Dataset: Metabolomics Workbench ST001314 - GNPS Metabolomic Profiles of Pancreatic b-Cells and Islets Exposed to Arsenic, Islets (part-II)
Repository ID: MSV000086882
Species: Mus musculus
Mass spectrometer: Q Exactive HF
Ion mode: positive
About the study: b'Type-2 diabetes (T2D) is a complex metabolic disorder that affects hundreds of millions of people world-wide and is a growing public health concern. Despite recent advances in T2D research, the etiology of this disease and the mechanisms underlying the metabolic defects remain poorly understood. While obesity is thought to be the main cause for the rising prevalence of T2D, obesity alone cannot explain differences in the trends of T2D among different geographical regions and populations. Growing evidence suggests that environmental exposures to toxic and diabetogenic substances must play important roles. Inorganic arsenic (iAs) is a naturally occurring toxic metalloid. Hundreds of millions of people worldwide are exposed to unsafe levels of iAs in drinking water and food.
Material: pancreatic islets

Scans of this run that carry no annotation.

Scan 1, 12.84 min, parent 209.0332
strong (>30%): 84.960
medium (5-30%): 102.970 144.990 162.997 177.007
weak (<5%): 98.986 100.958 101.987 116.985 116.998 120.981 131.001 134.997 144.948 149.012 162.959 181.006

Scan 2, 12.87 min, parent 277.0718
strong (>30%): 277.074
medium (5-30%): 84.960 90.977 95.086 140.139 220.904 231.053 231.926 235.171 245.151 248.934 262.929 262.985 263.942
weak (<5%): 104.039

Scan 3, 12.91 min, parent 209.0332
strong (>30%): 84.960
medium (5-30%): 102.970 144.990 162.996 177.008
weak (<5%): 98.987 100.958 101.986 116.985 116.998 120.981 131.002 134.997 139.075 144.948 149.013 162.959 181.006

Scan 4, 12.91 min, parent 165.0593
strong (>30%): 84.960
medium (5-30%): 91.939 102.970 104.948 106.964 116.986 120.020 120.980 121.016 134.996 138.030
weak (<5%): 70.980 102.009 104.963 105.965 119.019 122.957 152.969

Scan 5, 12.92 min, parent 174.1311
strong (>30%): 160.014 174.129
medium (5-30%): 98.959 118.068 132.081 142.949 159.015 160.962 161.010
weak (<5%): 84.944 114.964 116.967 117.966 130.982 131.982 132.979 145.998 157.998

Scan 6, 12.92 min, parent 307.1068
strong (>30%): 307.107
medium (5-30%): 84.960 90.976 232.928 233.107 249.182 250.938
weak (<5%): 158.927 186.923 214.918 218.780 234.910 239.162 247.125 251.115 260.894 261.098 278.906

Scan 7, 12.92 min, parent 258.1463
strong (>30%): 212.945 230.956 258.148
medium (5-30%): 84.960 226.178
weak (<5%): 60.081 95.034 102.970 150.091 194.938 201.943 211.964 212.992 226.964 231.042 243.937 244.976 245.056

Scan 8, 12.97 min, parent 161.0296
strong (>30%): 115.015 127.035 129.030
medium (5-30%): 96.938 113.019 114.948 119.016 132.958 133.025 146.973 147.016 147.041
weak (<5%): 88.022 97.004 119.951 128.964 130.943 159.013

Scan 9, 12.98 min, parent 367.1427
strong (>30%): 84.960 353.126
medium (5-30%): 172.117 325.130 335.112 354.130
weak (<5%): 88.125 90.977 93.972 102.970 307.122 334.924 335.213

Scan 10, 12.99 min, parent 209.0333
strong (>30%): 84.960
medium (5-30%): 102.970 144.990 162.997 177.009
weak (<5%): 98.986 100.958 101.986 116.985 116.998 120.981 134.997 144.949 149.012 162.959 181.004 195.023

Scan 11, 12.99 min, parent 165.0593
strong (>30%): 84.960
medium (5-30%): 91.939 102.970 104.948 106.964 116.986 120.020 120.981 121.016 134.996 138.030 152.969
weak (<5%): 70.980 102.009 104.963 105.965 119.019 122.958

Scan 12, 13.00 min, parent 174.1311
strong (>30%): 160.014 174.129
medium (5-30%): 98.959 118.068 132.081 159.015 160.961 161.010
weak (<5%): 84.944 114.964 117.966 130.982 131.982 132.979 142.949 145.997 157.998 159.104

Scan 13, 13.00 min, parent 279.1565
strong (>30%): 279.155
medium (5-30%): 158.927 232.927 250.938
weak (<5%): 80.948 84.960 149.023 176.937 186.922 201.045 204.932 214.917 219.054 222.942 233.930 246.944 264.952 265.939

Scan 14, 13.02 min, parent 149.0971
strong (>30%): 84.960 104.963
medium (5-30%): 56.942 72.937 74.953 85.963 86.954 88.968 90.948 102.947 106.073 118.979 119.019 122.974 136.989
weak (<5%): 87.971 102.970 132.101

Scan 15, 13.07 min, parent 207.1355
strong (>30%): 84.960 98.959 142.950 146.967 160.960 164.977 178.957 192.969 207.137
medium (5-30%): 146.996 160.930 161.012 161.960 165.007 174.971 175.017 178.992 193.971

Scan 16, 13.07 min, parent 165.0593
strong (>30%): 84.960
medium (5-30%): 91.939 102.970 104.948 106.964 116.986 120.020 120.981 121.016 134.996 138.030 152.969
weak (<5%): 70.980 88.991 102.009 104.963 105.965 119.019

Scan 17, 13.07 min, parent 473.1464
strong (>30%): 409.175 473.145
medium (5-30%): 60.081
weak (<5%): 59.060 248.720 409.048 410.178

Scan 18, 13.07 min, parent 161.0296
strong (>30%): 115.015 127.035 129.030
medium (5-30%): 96.938 113.019 114.948 119.016 132.959 133.025 146.973 147.016 147.041
weak (<5%): 97.004 119.085 119.951 133.101 137.030 159.012

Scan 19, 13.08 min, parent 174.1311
strong (>30%): 160.014 174.129
medium (5-30%): 98.959 118.068 132.081 142.949 160.961 161.010
weak (<5%): 84.944 114.964 116.967 117.966 130.982 131.982 132.978 145.998 159.015 159.103

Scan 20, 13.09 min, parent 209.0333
strong (>30%): 84.960
medium (5-30%): 102.970 144.990 162.997 177.008
weak (<5%): 98.986 100.958 101.986 116.985 116.998 120.981 134.997 144.948 149.011 162.959 181.005

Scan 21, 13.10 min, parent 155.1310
strong (>30%): 113.019 141.013
medium (5-30%): 60.081 95.008 99.003 106.943 108.959 123.003 127.034
weak (<5%): 80.992 90.903 108.990 111.023 120.958 122.929 122.975 124.954 140.941

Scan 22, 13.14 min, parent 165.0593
strong (>30%): 84.960
medium (5-30%): 70.980 91.939 102.009 102.970 104.948 106.964 116.986 120.020 120.981 121.016 134.996 138.030 152.969
weak (<5%): 104.963 105.965 119.019 134.035

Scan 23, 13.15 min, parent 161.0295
strong (>30%): 115.014 127.035 129.030
medium (5-30%): 96.938 113.019 114.948 119.016 132.959 133.025 146.973 147.016 147.041
weak (<5%): 86.993 97.004 119.951 133.065 137.030 159.013

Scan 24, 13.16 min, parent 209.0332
strong (>30%): 84.960
medium (5-30%): 98.987 102.970 144.990 162.998 177.009
weak (<5%): 100.958 101.986 116.985 116.998 120.981 134.997 144.948 149.011 162.959 181.006

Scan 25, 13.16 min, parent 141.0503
strong (>30%): 113.019 127.034
medium (5-30%): 95.008 96.962 123.043
weak (<5%): 99.003 127.067 130.874

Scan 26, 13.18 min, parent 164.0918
strong (>30%): 88.968 99.935 101.008 104.963 117.946 119.019 132.958
medium (5-30%): 68.982 72.937 74.953 87.971 90.948 105.935 118.943 122.974 131.961 149.973 150.969

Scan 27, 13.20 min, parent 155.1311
strong (>30%): 113.019 141.013
medium (5-30%): 60.081 90.903 95.008 99.003 106.943 108.959 122.975 123.003 127.035 140.941
weak (<5%): 80.993 108.987 120.960 122.929 124.954 140.986

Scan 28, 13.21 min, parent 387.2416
strong (>30%): 215.095 233.106 251.116
medium (5-30%): 197.084 247.122 373.228
weak (<5%): 56.965 60.081 203.021 229.112 234.108 252.120 265.133 331.124 355.136 355.223 369.193 374.233

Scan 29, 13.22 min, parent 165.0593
strong (>30%): 84.960
medium (5-30%): 91.940 102.970 104.948 106.964 116.986 120.020 120.981 121.016 134.997 138.031 152.969
weak (<5%): 70.980 102.010 104.963 105.965 119.019 122.959

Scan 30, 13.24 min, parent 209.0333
strong (>30%): 84.960
medium (5-30%): 98.986 102.970 144.990 162.997 177.010
weak (<5%): 100.958 101.987 116.985 116.998 120.980 131.002 134.997 144.948 149.011 162.959 181.005 195.018

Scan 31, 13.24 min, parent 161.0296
strong (>30%): 115.014 127.035 129.030
medium (5-30%): 96.938 113.019 114.948 119.016 132.959 133.025 146.973 147.016 147.041
weak (<5%): 88.022 95.009 97.004 119.951 137.029 159.013

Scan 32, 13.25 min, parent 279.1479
strong (>30%): 232.928 233.104 250.938
medium (5-30%): 80.948 84.960 149.024 158.927 176.937 177.005 186.922 204.933 214.917 215.056 215.097 219.129 246.945 251.112 264.952

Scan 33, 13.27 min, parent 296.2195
strong (>30%): 296.218
medium (5-30%): 84.960 133.064 250.900 268.909 281.912
weak (<5%): 60.081 176.899 194.910 201.863 213.884 219.874 224.920 225.888 251.860 267.922 269.871 278.214

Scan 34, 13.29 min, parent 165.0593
strong (>30%): 84.960
medium (5-30%): 70.980 91.939 102.009 102.970 104.948 106.964 116.986 120.020 120.981 121.016 134.996 138.030 152.969
weak (<5%): 104.963 105.965 119.019 122.957

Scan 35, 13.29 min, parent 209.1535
strong (>30%): 84.960 209.154
medium (5-30%): 98.987 102.970 144.990 162.996
weak (<5%): 100.958 101.986 116.985 116.998 120.981 134.994 149.011 162.959 177.008 181.004 193.121

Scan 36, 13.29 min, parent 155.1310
strong (>30%): 113.019 141.014
medium (5-30%): 60.081 95.008 99.003 106.943 108.959 123.003 127.034
weak (<5%): 80.993 90.904 111.023 120.960 122.930 122.975 124.955 136.954 140.940

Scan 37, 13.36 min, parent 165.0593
strong (>30%): 84.960 120.020
medium (5-30%): 70.980 91.940 102.009 102.970 104.948 106.964 111.080 116.986 119.019 120.980 121.016 134.036 134.996 138.031 152.970
weak (<5%): 122.959

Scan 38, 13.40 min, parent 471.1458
strong (>30%): 361.109 379.119 443.149 461.161
medium (5-30%): 91.995 215.074 305.045 325.090 343.100 375.129 413.131 415.794 415.918 425.149

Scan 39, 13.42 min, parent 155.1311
strong (>30%): 113.019 141.014
medium (5-30%): 60.081 95.008 99.003 106.943 108.959 123.003 127.034
weak (<5%): 80.993 90.903 108.990 111.023 120.959 122.975 124.954 136.954 140.942

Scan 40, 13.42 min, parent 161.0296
strong (>30%): 115.015 127.035 129.030
medium (5-30%): 96.938 113.019 114.949 119.017 132.959 133.025 146.973 147.015 147.041
weak (<5%): 95.009 97.004 101.008 119.951 128.963 159.013

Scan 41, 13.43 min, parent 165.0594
strong (>30%): 84.960 120.020
medium (5-30%): 70.980 91.939 102.009 102.970 104.948 106.964 116.986 119.019 120.981 121.016 134.996 138.031 152.969
weak (<5%): 104.963 105.965 134.036

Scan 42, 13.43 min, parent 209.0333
strong (>30%): 84.960
medium (5-30%): 102.970 144.989 162.997 177.008
weak (<5%): 98.987 100.958 101.987 116.986 116.999 120.980 125.096 134.997 135.117 149.011 153.127 162.960 181.006

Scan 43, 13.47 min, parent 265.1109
strong (>30%): 56.965 71.952 251.095
medium (5-30%): 57.070 72.960 84.960 202.984 207.105 209.117 218.944 220.996 232.928 232.997 233.086 236.956 239.093 251.003 265.108

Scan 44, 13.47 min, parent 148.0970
strong (>30%): 84.960
medium (5-30%): 88.076 102.970
weak (<5%): 105.070 107.086 116.986 120.981 121.101 133.101 134.996 148.094

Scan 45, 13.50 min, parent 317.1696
strong (>30%): 90.977 249.182
medium (5-30%): 135.117 250.188 261.108 299.160
weak (<5%): 57.070 83.085 84.960 85.102 107.085 121.101 205.159 242.932 247.120 249.121 285.143 303.160

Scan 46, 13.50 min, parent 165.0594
strong (>30%): 84.960 104.948 106.964 120.020
medium (5-30%): 70.980 91.939 102.009 102.970 111.080 116.986 119.019 120.980 121.016 122.958 134.036 134.996 138.031 152.969

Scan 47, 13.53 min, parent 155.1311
strong (>30%): 113.019 141.013
medium (5-30%): 60.081 95.008 99.003 106.943 108.959 122.975 123.003 127.034
weak (<5%): 80.993 90.903 108.990 111.023 118.943 120.959 124.954 140.940

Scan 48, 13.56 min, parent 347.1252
strong (>30%): 62.034 80.948 81.081 84.960 90.976 112.953 136.062 165.050 207.057 315.147

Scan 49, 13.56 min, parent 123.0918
strong (>30%): 106.944 123.095
medium (5-30%): 60.938 93.936 94.944 108.959
weak (<5%): 59.930 67.054 76.933 77.941 81.070 95.086 95.952 99.003 109.966 113.019 118.944 120.960

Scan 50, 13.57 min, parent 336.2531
strong (>30%): 60.081 218.868 308.894 336.255
medium (5-30%): 90.977 194.118 202.871 204.089 220.886 258.863 276.874 322.924
weak (<5%): 172.810

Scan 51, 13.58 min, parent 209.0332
strong (>30%): 84.960
medium (5-30%): 102.970 144.990 162.997 177.011
weak (<5%): 95.085 97.065 98.987 100.958 116.986 120.981 125.096 135.117 144.949 149.013 153.128 162.960 181.005

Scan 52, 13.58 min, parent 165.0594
strong (>30%): 84.960 120.020
medium (5-30%): 70.980 91.940 102.009 102.970 104.948 106.964 116.986 119.019 120.981 121.016 134.996 138.030 152.969
weak (<5%): 104.964 105.965 134.036

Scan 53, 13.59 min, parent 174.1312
strong (>30%): 98.959 160.014 174.129
medium (5-30%): 118.067 132.081 142.949 160.961 161.010
weak (<5%): 84.944 114.964 116.966 117.966 131.982 132.979 145.997 157.998 159.016 159.104

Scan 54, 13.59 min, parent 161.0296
strong (>30%): 115.014 127.034 129.030
medium (5-30%): 96.938 113.019 114.948 132.959 133.025 146.973 147.016 147.041
weak (<5%): 88.021 95.008 97.004 105.070 119.016 128.964 133.100

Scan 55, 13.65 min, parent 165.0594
strong (>30%): 84.960 120.020
medium (5-30%): 70.980 91.940 102.009 102.970 104.948 106.964 116.986 119.019 120.981 121.016 134.996 138.030 152.969
weak (<5%): 105.965 122.958 134.035

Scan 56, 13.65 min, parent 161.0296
strong (>30%): 115.014 127.034 129.030
medium (5-30%): 96.937 113.019 114.948 132.958 133.025 146.973 147.016 147.041
weak (<5%): 68.982 86.993 95.009 97.004 119.016 128.964 159.012

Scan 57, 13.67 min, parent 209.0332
strong (>30%): 84.960
medium (5-30%): 102.970 144.990 162.996 177.007
weak (<5%): 95.085 98.987 100.958 116.986 116.999 120.980 134.997 135.117 149.011 153.127 162.960 181.004 191.178

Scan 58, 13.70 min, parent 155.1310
strong (>30%): 113.019 141.014
medium (5-30%): 60.081 95.008 99.003 106.943 108.959 122.975 123.003 127.035
weak (<5%): 80.993 90.903 108.990 111.024 118.944 120.960 124.954 140.941

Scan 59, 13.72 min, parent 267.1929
strong (>30%): 90.977 179.070 206.927 224.938 235.133
medium (5-30%): 84.960 95.086 98.984 133.065 137.060 140.897 158.906 176.915 188.917 211.133 220.903 220.945 249.188

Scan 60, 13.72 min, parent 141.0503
strong (>30%): 113.019 127.034
medium (5-30%): 95.009 96.963
weak (<5%): 52.957 82.947 97.025 97.040 99.003 115.025 123.055 125.039
